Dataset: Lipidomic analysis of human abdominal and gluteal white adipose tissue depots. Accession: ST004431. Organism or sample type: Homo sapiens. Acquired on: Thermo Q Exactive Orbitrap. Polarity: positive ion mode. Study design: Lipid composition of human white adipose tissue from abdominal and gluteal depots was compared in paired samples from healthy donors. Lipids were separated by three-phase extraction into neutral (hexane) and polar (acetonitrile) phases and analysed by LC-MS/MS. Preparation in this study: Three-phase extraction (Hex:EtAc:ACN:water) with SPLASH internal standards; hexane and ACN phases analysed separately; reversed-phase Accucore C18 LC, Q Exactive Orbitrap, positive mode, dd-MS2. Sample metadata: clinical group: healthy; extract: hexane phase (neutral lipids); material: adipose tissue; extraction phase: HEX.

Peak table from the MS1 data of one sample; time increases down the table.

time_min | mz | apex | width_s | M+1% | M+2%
4.45 | 504.3246 | 4.5e5 | 11 | - | -
4.45 | 623.4540 | 4.2e5 | 86 | 55 | -
4.45 | 601.9425 | 3.0e5 | 99 | - | -
4.45 | 391.3420 | 1.2e5 | 24 | - | -
4.45 | 282.2797 | 1.2e5 | 144 | - | -
4.45 | 368.2204 | 1.1e5 | 253 | - | -
4.45 | 270.3160 | 8.8e4 | 147 | - | -
4.45 | 408.2862 | 8.0e4 | 93 | - | -
4.45 | 792.6724 | 7.1e4 | 269 | - | -
4.45 | 528.4259 | 6.4e4 | 24 | - | -
4.45 | 532.3858 | 6.0e4 | 208 | - | -
4.45 | 894.8082 | 5.8e4 | 45 | - | -
4.49 | 579.4278 | 4.1e5 | 107 | 19 | -
4.49 | 393.2911 | 2.1e5 | 13 | - | -
4.49 | 469.8637 | 1.1e5 | 96 | - | -
4.49 | 513.0956 | 5.4e4 | 35 | - | -
4.53 | 270.2797 | 1.5e5 | 99 | - | -
4.53 | 458.4212 | 1.2e5 | 11 | - | -
4.53 | 301.2936 | 1.2e5 | 415 | - | -
4.53 | 302.2331 | 6.2e4 | 56 | - | -
4.53 | 814.5774 | 6.2e4 | 16 | - | -
4.53 | 316.2851 | 5.8e4 | 45 | - | -
4.53 | 906.7765 | 5.6e4 | 22 | - | -
4.58 | 364.3426 | 4.9e5 | 16 | - | -
4.58 | 557.4145 | 4.0e5 | 96 | 65 | -
4.58 | 601.4406 | 3.8e5 | 101 | - | -
4.58 | 347.3161 | 3.1e5 | 11 | - | -
4.58 | 363.2934 | 2.8e5 | 104 | - | -
4.58 | 385.2353 | 1.1e5 | 88 | - | -
4.58 | 283.2271 | 8.4e4 | 221 | - | -
4.63 | 535.4016 | 4.2e5 | 96 | 61 | -
4.63 | 791.5613 | 2.1e5 | 75 | - | -
4.63 | 414.1836 | 1.1e5 | 522 | - | -
4.63 | 431.3844 | 1.1e5 | 59 | - | -
4.63 | 835.5867 | 8.0e4 | 59 | - | -
4.63 | 592.4207 | 7.4e4 | 54 | - | -
4.63 | 391.8298 | 6.6e4 | 93 | - | -
4.63 | 789.6137 | 6.1e4 | 22 | - | -
4.67 | 408.3094 | 1.7e5 | 88 | - | -
4.67 | 305.9127 | 1.6e5 | 418 | - | -
4.67 | 514.3922 | 6.9e4 | 32 | - | -
4.67 | 306.2429 | 6.4e4 | 24 | - | -
4.67 | 767.6602 | 6.0e4 | 46 | - | -
4.72 | 303.2899 | 3.3e5 | 14 | - | -
4.72 | 320.3164 | 1.7e5 | 14 | - | -
4.72 | 325.2721 | 1.6e5 | 19 | - | -
4.72 | 549.0637 | 1.0e5 | 32 | - | -
4.72 | 534.3871 | 9.6e4 | 88 | - | -
4.72 | 476.3596 | 8.6e4 | 149 | - | -
4.76 | 726.5252 | 2.8e5 | 85 | - | -
4.76 | 519.7129 | 8.6e4 | 67 | - | -
4.76 | 636.5573 | 7.7e4 | 322 | - | -
4.76 | 340.3581 | 7.5e4 | 173 | - | -
4.81 | 491.3754 | 3.3e5 | 99 | 49 | -
4.81 | 683.0005 | 1.5e5 | 80 | - | -
4.81 | 372.1669 | 7.2e4 | 24 | - | -
4.85 | 769.5481 | 3.3e5 | 85 | - | -
4.85 | 700.5578 | 1.3e5 | 77 | - | -
4.85 | 356.2788 | 1.1e5 | 43 | - | -
4.85 | 592.7550 | 1.0e5 | 40 | - | -
4.85 | 749.0395 | 8.9e4 | 27 | - | -
4.85 | 441.8882 | 8.8e4 | 484 | - | -
4.85 | 385.2755 | 7.0e4 | 75 | - | -
4.90 | 363.2524 | 2.1e5 | 13 | - | -
4.90 | 424.8979 | 1.6e5 | 530 | - | -
4.90 | 876.6636 | 1.1e5 | 61 | - | -
4.90 | 964.7163 | 6.9e4 | 75 | - | -
4.90 | 493.1232 | 6.1e4 | 21 | - | -
4.90 | 739.6284 | 6.0e4 | 24 | - | -
4.94 | 703.5090 | 1.0e6 | 75 | - | -
4.94 | 725.5219 | 8.5e5 | 69 | - | -
4.94 | 362.2987 | 7.5e5 | 13 | 51 | -
4.94 | 519.3743 | 4.7e5 | 13 | - | -
4.94 | 723.5897 | 3.9e5 | 16 | - | -
4.94 | 469.3625 | 2.6e5 | 53 | - | -
4.94 | 468.3583 | 2.3e5 | 13 | - | -
4.94 | 563.0702 | 1.4e5 | 59 | 88 | -
4.94 | 788.6104 | 1.4e5 | 109 | - | -
4.94 | 836.0892 | 1.1e5 | 40 | - | -
4.94 | 656.5302 | 9.8e4 | 83 | - | -
4.94 | 792.5649 | 9.7e4 | 93 | - | -
4.94 | 466.4114 | 8.7e4 | 67 | - | -
4.94 | 476.3079 | 8.4e4 | 101 | - | -
4.94 | 332.2801 | 7.3e4 | 37 | - | -
4.94 | 644.4954 | 6.5e4 | 38 | - | -
4.94 | 431.8589 | 6.4e4 | 229 | - | -
4.98 | 504.3695 | 2.1e5 | 40 | - | -
4.98 | 548.3945 | 1.7e5 | 88 | 97 | -
4.98 | 832.6369 | 1.3e5 | 69 | - | -
4.98 | 577.7453 | 9.9e4 | 85 | 116 | -
4.98 | 514.8786 | 7.7e4 | 35 | - | -
4.98 | 268.1993 | 7.4e4 | 38 | - | -
4.98 | 279.1806 | 7.0e4 | 218 | - | -
5.03 | 681.9974 | 9.6e5 | 77 | - | -
5.03 | 458.4214 | 2.9e5 | 16 | - | -
5.03 | 340.2849 | 2.7e5 | 13 | - | -
5.03 | 533.7193 | 2.1e5 | 67 | 73 | -
5.03 | 813.5744 | 1.7e5 | 69 | 71 | -
5.03 | 334.8762 | 1.0e5 | 485 | - | -
5.07 | 770.0499 | 2.9e5 | 72 | 47 | -
5.07 | 792.0628 | 2.3e5 | 67 | - | -
5.07 | 519.0439 | 2.1e5 | 77 | - | -
5.07 | 395.3892 | 1.8e5 | 13 | - | -
5.07 | 422.3851 | 1.0e5 | 56 | - | -
5.07 | 358.1511 | 8.2e4 | 200 | - | -
5.07 | 696.5788 | 6.7e4 | 21 | - | -
5.07 | 601.5243 | 6.5e4 | 21 | - | -
5.12 | 638.4728 | 5.5e5 | 72 | - | -
5.12 | 747.5353 | 5.3e5 | 80 | 78 | -
5.12 | 638.9742 | 1.7e5 | 75 | - | -
5.12 | 744.5843 | 1.4e5 | 88 | - | -
5.12 | 504.7027 | 1.2e5 | 80 | - | -
5.16 | 628.1961 | 5.4e5 | 18 | 53 | 36
5.16 | 317.3055 | 1.5e5 | 48 | - | -
5.16 | 568.4791 | 1.2e5 | 88 | - | -
5.20 | 593.9451 | 1.6e6 | 72 | - | -
5.20 | 704.0105 | 8.6e5 | 80 | 47 | -
5.20 | 726.0236 | 6.8e5 | 75 | 20 | -
5.20 | 616.4600 | 5.9e5 | 69 | - | -
5.20 | 340.3944 | 4.8e5 | 115 | 30 | -
5.20 | 378.3584 | 1.1e5 | 107 | - | -
5.25 | 681.4957 | 1.2e6 | 83 | 38 | -
5.25 | 444.4421 | 5.6e5 | 29 | 33 | -
5.25 | 572.4340 | 5.5e5 | 69 | 41 | -
5.25 | 414.8685 | 8.6e4 | 447 | - | -
5.25 | 492.3641 | 7.2e4 | 19 | - | -
5.29 | 1125.8292 | 1.0e5 | 53 | - | -
5.34 | 659.9843 | 1.2e6 | 80 | 43 | -
5.38 | 310.3108 | 3.6e5 | 13 | - | -
5.38 | 1080.8002 | 2.0e5 | 64 | - | -
5.38 | 289.2742 | 8.9e4 | 69 | - | -
5.42 | 463.3192 | 6.2e5 | 11 | - | -
5.42 | 423.3286 | 3.5e5 | 19 | - | -
5.42 | 1036.7736 | 2.5e5 | 67 | 58 | -
5.42 | 328.3214 | 1.9e5 | 56 | - | -
5.42 | 612.5046 | 1.1e5 | 91 | - | -
5.47 | 978.6677 | 1.1e6 | 16 | - | -
5.47 | 616.9612 | 1.9e5 | 59 | - | -
5.47 | 594.9481 | 1.8e5 | 77 | - | -
5.47 | 524.4531 | 1.5e5 | 83 | - | -
5.47 | 528.9085 | 1.1e5 | 61 | - | -
5.47 | 906.7746 | 8.2e4 | 16 | - | -
5.47 | 462.3682 | 7.7e4 | 51 | - | -
5.51 | 505.3908 | 1.5e6 | 66 | 58 | -
5.51 | 803.5442 | 6.8e5 | 13 | 54 | -
5.51 | 454.2936 | 4.9e5 | 45 | 32 | -
5.51 | 992.7470 | 3.2e5 | 58 | 56 | -
5.51 | 798.5924 | 1.9e5 | 11 | - | -
5.51 | 391.2641 | 1.6e5 | 21 | - | -
5.51 | 480.3693 | 1.3e5 | 45 | - | -
5.51 | 1168.8530 | 1.2e5 | 77 | - | -
5.51 | 257.1903 | 8.0e4 | 35 | - | -
5.51 | 518.3707 | 7.6e4 | 19 | - | -
5.56 | 279.1596 | 1.4e6 | 43 | 18 | -
5.56 | 483.3778 | 1.1e6 | 61 | 53 | -
5.56 | 378.2494 | 1.0e6 | 413 | - | -
5.56 | 422.3272 | 7.9e5 | 53 | - | -
5.56 | 288.9225 | 5.6e5 | 554 | - | -
5.56 | 540.4271 | 4.3e5 | 11 | - | -
5.56 | 259.1546 | 3.9e5 | 519 | - | -
5.56 | 450.3586 | 3.6e5 | 48 | 26 | -
5.56 | 948.7208 | 3.6e5 | 58 | 53 | -
5.56 | 845.6124 | 2.3e5 | 16 | - | -
5.56 | 474.3800 | 2.1e5 | 131 | - | -
5.56 | 480.4271 | 1.8e5 | 61 | - | -
5.56 | 1124.8265 | 1.7e5 | 50 | - | -
5.56 | 481.2555 | 1.6e5 | 19 | - | -
5.56 | 261.1489 | 1.5e5 | 24 | - | -
5.56 | 413.2381 | 1.4e5 | 35 | - | -
5.56 | 550.9218 | 1.4e5 | 56 | - | -
5.56 | 507.3675 | 1.0e5 | 21 | - | -
5.56 | 473.3252 | 8.7e4 | 50 | - | -
5.56 | 365.2781 | 8.6e4 | 37 | - | -
5.56 | 479.3352 | 8.5e4 | 53 | - | -
5.56 | 456.1414 | 7.2e4 | 218 | - | -
5.60 | 860.6682 | 5.2e5 | 59 | 53 | 16
5.60 | 904.6945 | 4.4e5 | 59 | - | -
5.60 | 458.4211 | 3.1e5 | 13 | - | -
5.60 | 266.1731 | 2.4e5 | 42 | - | -
5.60 | 840.6571 | 2.2e5 | 21 | - | -
5.60 | 352.2464 | 2.0e5 | 280 | - | -
5.60 | 391.3118 | 1.4e5 | 24 | - | -
5.60 | 518.4065 | 1.4e5 | 349 | - | -
5.60 | 294.2410 | 1.4e5 | 50 | - | -
5.60 | 1081.8031 | 1.3e5 | 66 | - | -
5.60 | 659.2883 | 1.2e5 | 66 | - | -
5.60 | 544.4229 | 1.1e5 | 85 | - | -
5.60 | 881.7601 | 8.7e4 | 43 | - | -
5.60 | 411.1727 | 8.1e4 | 35 | - | -
5.60 | 253.1802 | 7.8e4 | 51 | - | -
5.60 | 293.1741 | 6.4e4 | 19 | - | -
5.65 | 527.9057 | 1.0e6 | 67 | - | -
5.65 | 554.4792 | 8.1e5 | 13 | 37 | -
5.65 | 461.3643 | 5.3e5 | 64 | 59 | -
5.65 | 356.9101 | 1.8e5 | 613 | - | -
5.65 | 415.1063 | 8.1e4 | 67 | - | -
5.65 | 528.4275 | 7.9e4 | 51 | - | -
5.69 | 402.3584 | 1.2e6 | 13 | 20 | -
5.69 | 783.5756 | 1.0e6 | 13 | - | -
5.69 | 301.2379 | 4.2e5 | 11 | - | -
5.69 | 430.3900 | 3.4e5 | 8 | - | -
5.69 | 436.4001 | 2.1e5 | 29 | - | -
5.69 | 504.3896 | 1.6e5 | 282 | - | -
5.69 | 372.1668 | 8.0e4 | 35 | - | -
5.74 | 816.6419 | 5.5e5 | 59 | 46 | 15
5.74 | 451.3195 | 3.4e5 | 13 | - | -
5.74 | 405.3007 | 1.0e5 | 32 | - | -
5.74 | 346.8809 | 1.0e5 | 476 | - | -
5.74 | 319.2848 | 8.1e4 | 13 | - | -
5.74 | 994.7531 | 7.7e4 | 21 | - | -
5.74 | 336.1292 | 6.6e4 | 46 | - | -
5.78 | 550.3903 | 1.7e6 | 11 | - | -
5.78 | 478.1791 | 2.2e5 | 62 | - | -
5.82 | 824.6624 | 2.6e5 | 24 | 57 | -
5.82 | 392.3740 | 2.4e5 | 19 | - | -
5.82 | 484.3811 | 2.1e5 | 66 | - | -
5.82 | 298.3109 | 1.8e5 | 24 | - | -
5.82 | 371.1018 | 1.3e5 | 64 | - | -
5.82 | 427.2829 | 1.1e5 | 27 | - | -
5.82 | 268.1994 | 8.3e4 | 72 | - | -
5.82 | 652.5532 | 7.9e4 | 88 | - | -
5.87 | 932.6264 | 5.0e5 | 13 | - | -
5.87 | 477.3334 | 3.9e5 | 64 | - | -
5.87 | 829.6178 | 2.8e5 | 24 | 56 | -
5.87 | 905.6978 | 2.3e5 | 56 | 36 | -
5.87 | 852.6924 | 8.1e4 | 13 | - | -
5.87 | 538.1460 | 7.3e4 | 32 | - | -
5.87 | 302.2331 | 6.3e4 | 43 | - | -
5.91 | 772.6158 | 5.5e5 | 54 | 42 | -
5.96 | 372.3278 | 1.2e6 | 8 | 29 | -
5.96 | 728.5891 | 4.9e5 | 56 | 44 | -
5.96 | 386.3999 | 1.4e5 | 40 | - | -
5.96 | 477.0977 | 7.9e4 | 77 | - | -
5.96 | 504.3228 | 6.8e4 | 27 | - | -
5.96 | 767.6596 | 6.5e4 | 19 | - | -
6.00 | 459.3031 | 8.9e5 | 64 | 31 | -
6.00 | 338.3421 | 8.4e5 | 13 | - | -
6.00 | 792.6723 | 7.8e4 | 21 | - | -
6.00 | 328.3579 | 7.7e4 | 51 | - | -
6.05 | 476.3299 | 1.3e6 | 64 | - | -
6.05 | 684.5627 | 4.3e5 | 54 | 43 | -
6.05 | 640.5366 | 3.6e5 | 56 | 48 | -
6.05 | 490.3461 | 1.3e5 | 43 | - | -
6.05 | 519.3597 | 1.2e5 | 59 | - | -
6.05 | 479.1792 | 8.8e4 | 43 | - | -
6.09 | 504.3612 | 1.3e6 | 59 | 31 | -
6.09 | 702.2149 | 5.4e5 | 16 | 65 | 44
6.09 | 481.2850 | 4.7e5 | 54 | 30 | -
6.09 | 364.3581 | 1.6e5 | 22 | - | -
6.09 | 497.2590 | 1.4e5 | 59 | - | -
6.09 | 478.3372 | 8.9e4 | 40 | - | -
6.09 | 796.7389 | 7.4e4 | 56 | - | -
6.09 | 342.3737 | 6.8e4 | 91 | - | -
6.14 | 458.2759 | 1.6e5 | 59 | - | -
6.18 | 319.2849 | 7.7e4 | 19 | - | -
6.18 | 674.4126 | 6.7e4 | 11 | - | -
6.23 | 476.3544 | 3.9e5 | 14 | - | -
6.23 | 437.4364 | 7.0e4 | 13 | - | -
6.27 | 464.3748 | 1.4e6 | 56 | - | -
6.27 | 376.3152 | 6.4e5 | 13 | 53 | -
6.27 | 457.2724 | 5.2e5 | 54 | - | -
6.27 | 596.5107 | 3.9e5 | 51 | 33 | -
6.27 | 751.6218 | 3.0e5 | 19 | - | -
6.27 | 354.3010 | 2.5e5 | 13 | - | -
6.27 | 454.4629 | 9.5e4 | 27 | - | -
6.27 | 507.3677 | 7.3e4 | 77 | - | -
6.27 | 862.7865 | 7.2e4 | 32 | - | -
6.32 | 801.5540 | 3.3e5 | 13 | - | -
6.32 | 822.4832 | 2.4e5 | 13 | - | -
6.32 | 453.8625 | 7.2e4 | 16 | - | -
6.32 | 362.2904 | 7.0e4 | 46 | - | -
6.36 | 565.4056 | 1.1e6 | 11 | 45 | -
6.36 | 432.3008 | 6.9e5 | 11 | - | -
6.36 | 410.3190 | 3.0e5 | 11 | - | -
6.36 | 448.2929 | 8.6e4 | 285 | - | -
6.36 | 458.3489 | 7.2e4 | 29 | - | -
6.36 | 580.4173 | 6.9e4 | 16 | - | -
6.36 | 396.9076 | 6.7e4 | 35 | - | -
6.41 | 465.3781 | 4.5e5 | 54 | 15 | -
6.41 | 324.3267 | 1.5e5 | 48 | - | -
6.41 | 257.1000 | 1.1e5 | 189 | - | -
6.41 | 546.4376 | 1.1e5 | 59 | - | -
6.41 | 656.5100 | 1.0e5 | 32 | - | -
6.41 | 399.3477 | 7.9e4 | 56 | - | -
6.45 | 552.4845 | 3.7e5 | 53 | 34 | -
6.45 | 456.1417 | 7.1e4 | 43 | - | -
6.45 | 726.6250 | 6.7e4 | 19 | - | -
6.45 | 552.3937 | 6.6e4 | 29 | - | -
6.49 | 525.3115 | 1.4e6 | 11 | 36 | -
6.49 | 450.3378 | 1.0e6 | 8 | 37 | -
6.49 | 472.3196 | 6.2e5 | 8 | - | -
6.49 | 423.3270 | 3.2e5 | 16 | - | -
6.49 | 326.3424 | 3.2e5 | 59 | - | -
6.49 | 551.3943 | 9.6e4 | 29 | - | -
6.49 | 293.1747 | 9.0e4 | 64 | - | -
6.49 | 716.5310 | 7.7e4 | 21 | - | -
6.54 | 558.4374 | 8.0e4 | 43 | - | -
6.54 | 407.3141 | 7.9e4 | 32 | - | -
6.54 | 642.4718 | 7.4e4 | 175 | - | -
6.54 | 344.2437 | 6.3e4 | 24 | - | -
6.58 | 508.4583 | 3.5e5 | 56 | 33 | -
6.58 | 427.3581 | 2.5e5 | 11 | - | -
6.58 | 554.4430 | 2.4e5 | 11 | - | -
6.58 | 454.8663 | 8.0e4 | 77 | - | -
6.58 | 507.1392 | 7.6e4 | 77 | - | -
6.58 | 443.8332 | 6.5e4 | 21 | - | -
6.58 | 337.2359 | 5.6e4 | 19 | - | -
6.63 | 272.2589 | 7.1e5 | 1037 | - | -
6.63 | 490.4024 | 3.5e5 | 37 | - | -
6.63 | 470.4216 | 1.1e5 | 40 | - | -
6.63 | 881.7603 | 9.8e4 | 58 | - | -
6.63 | 375.8447 | 7.4e4 | 96 | - | -
6.63 | 465.3202 | 5.8e4 | 24 | - | -
6.67 | 312.3266 | 1.6e6 | 19 | 21 | -
6.67 | 502.4114 | 3.8e5 | 48 | 38 | -
6.67 | 447.3841 | 3.0e5 | 13 | - | -
6.67 | 259.1330 | 1.0e5 | 255 | - | -
6.67 | 255.1960 | 8.1e4 | 194 | - | -
6.67 | 660.4882 | 6.9e4 | 13 | - | -
6.67 | 696.5790 | 6.6e4 | 43 | - | -
6.72 | 257.1905 | 7.7e4 | 69 | - | -
6.76 | 561.3391 | 1.1e5 | 29 | - | -
6.76 | 365.2782 | 9.6e4 | 53 | - | -
6.76 | 683.3681 | 8.7e4 | 77 | - | -
6.76 | 862.7873 | 6.3e4 | 19 | - | -
6.76 | 469.3937 | 6.1e4 | 40 | - | -
6.80 | 478.3902 | 1.1e6 | 56 | 31 | -
6.80 | 338.3423 | 9.8e5 | 11 | 23 | -
6.80 | 471.2883 | 3.6e5 | 32 | 36 | -
6.80 | 659.2884 | 1.3e5 | 59 | - | -
6.80 | 400.4157 | 1.1e5 | 27 | - | -
6.80 | 372.1669 | 7.6e4 | 98 | - | -
6.80 | 504.8608 | 7.5e4 | 51 | - | -
6.80 | 740.6401 | 6.7e4 | 69 | - | -
6.80 | 251.0007 | 6.1e4 | 56 | - | -
6.85 | 327.2535 | 8.8e5 | 43 | 18 | -
6.85 | 446.3165 | 5.6e5 | 11 | - | -
6.85 | 460.3645 | 1.7e5 | 343 | - | -
6.85 | 371.1018 | 1.4e5 | 37 | - | -
6.85 | 966.7978 | 8.8e4 | 35 | - | -
6.85 | 411.1199 | 7.0e4 | 77 | - | -
6.89 | 552.1981 | 1.1e6 | 29 | 46 | 31
6.89 | 509.3253 | 1.0e6 | 37 | 27 | 9
6.89 | 434.3757 | 1.6e5 | 13 | - | -
6.89 | 426.3950 | 8.8e4 | 21 | - | -
6.89 | 836.7346 | 7.6e4 | 24 | - | -
6.89 | 528.4266 | 7.5e4 | 250 | - | -
6.89 | 319.2849 | 7.3e4 | 72 | - | -
6.94 | 464.4320 | 3.2e5 | 51 | 31 | -
6.98 | 445.3324 | 2.2e5 | 27 | - | -
7.03 | 971.7533 | 1.6e5 | 40 | 73 | -
7.03 | 612.1651 | 1.0e5 | 29 | - | -
7.03 | 907.7791 | 6.7e4 | 29 | - | -
7.07 | 776.2338 | 5.0e5 | 13 | 68 | 57
7.07 | 710.4920 | 4.4e5 | 11 | - | -
7.07 | 687.4159 | 3.5e5 | 11 | - | -
7.07 | 461.3998 | 3.0e5 | 8 | - | -
7.07 | 445.3684 | 1.8e5 | 11 | - | -
7.07 | 467.3144 | 1.5e5 | 27 | - | -
7.07 | 964.7829 | 1.2e5 | 21 | - | -
7.07 | 253.1804 | 9.4e4 | 242 | - | -
7.07 | 458.3487 | 6.6e4 | 19 | - | -
7.07 | 285.2987 | 6.0e4 | 13 | - | -
7.07 | 478.8451 | 6.0e4 | 45 | - | -
7.11 | 427.3581 | 1.9e5 | 24 | - | -
7.11 | 969.7386 | 1.3e5 | 21 | - | -
7.11 | 518.3702 | 6.5e4 | 74 | - | -
7.11 | 558.4741 | 6.4e4 | 13 | - | -
7.16 | 568.4587 | 4.7e5 | 11 | - | -
7.16 | 420.4057 | 3.7e5 | 43 | 24 | -
7.16 | 403.3788 | 1.3e5 | 48 | - | -
7.16 | 307.8573 | 1.1e5 | 416 | - | -
7.16 | 645.4677 | 7.4e4 | 27 | - | -
7.25 | 510.3567 | 3.0e5 | 27 | 41 | -
7.25 | 447.3221 | 1.4e5 | 35 | - | -
7.25 | 536.4330 | 1.2e5 | 16 | - | -
7.25 | 767.6601 | 8.1e4 | 122 | - | -
7.25 | 362.2909 | 7.3e4 | 216 | - | -
7.25 | 289.2743 | 6.8e4 | 53 | - | -
7.25 | 469.2852 | 6.2e4 | 13 | - | -
7.29 | 450.3577 | 1.8e5 | 43 | - | -
7.29 | 447.3156 | 1.6e5 | 40 | - | -
7.29 | 469.3025 | 1.4e5 | 32 | - | -
7.29 | 712.6088 | 7.3e4 | 37 | - | -
7.29 | 499.0801 | 6.8e4 | 125 | - | -
7.29 | 641.8384 | 6.4e4 | 16 | - | -
7.29 | 780.6716 | 6.3e4 | 32 | - | -
7.34 | 537.3143 | 1.1e6 | 11 | - | -
7.34 | 582.3717 | 8.0e5 | 8 | - | -
7.34 | 559.2957 | 4.3e5 | 8 | - | -
7.34 | 289.1802 | 1.6e5 | 37 | - | -
7.34 | 317.8861 | 1.2e5 | 555 | - | -
7.34 | 447.3737 | 1.0e5 | 19 | - | -
7.34 | 931.6433 | 1.0e5 | 13 | - | -
7.34 | 838.7493 | 8.4e4 | 197 | - | -
7.34 | 371.2801 | 8.0e4 | 43 | - | -
7.38 | 915.6698 | 1.3e6 | 19 | 58 | 23
7.38 | 366.3736 | 4.3e5 | 11 | - | -
7.38 | 859.6072 | 2.6e5 | 21 | 59 | -
7.38 | 376.3066 | 2.1e5 | 644 | - | -
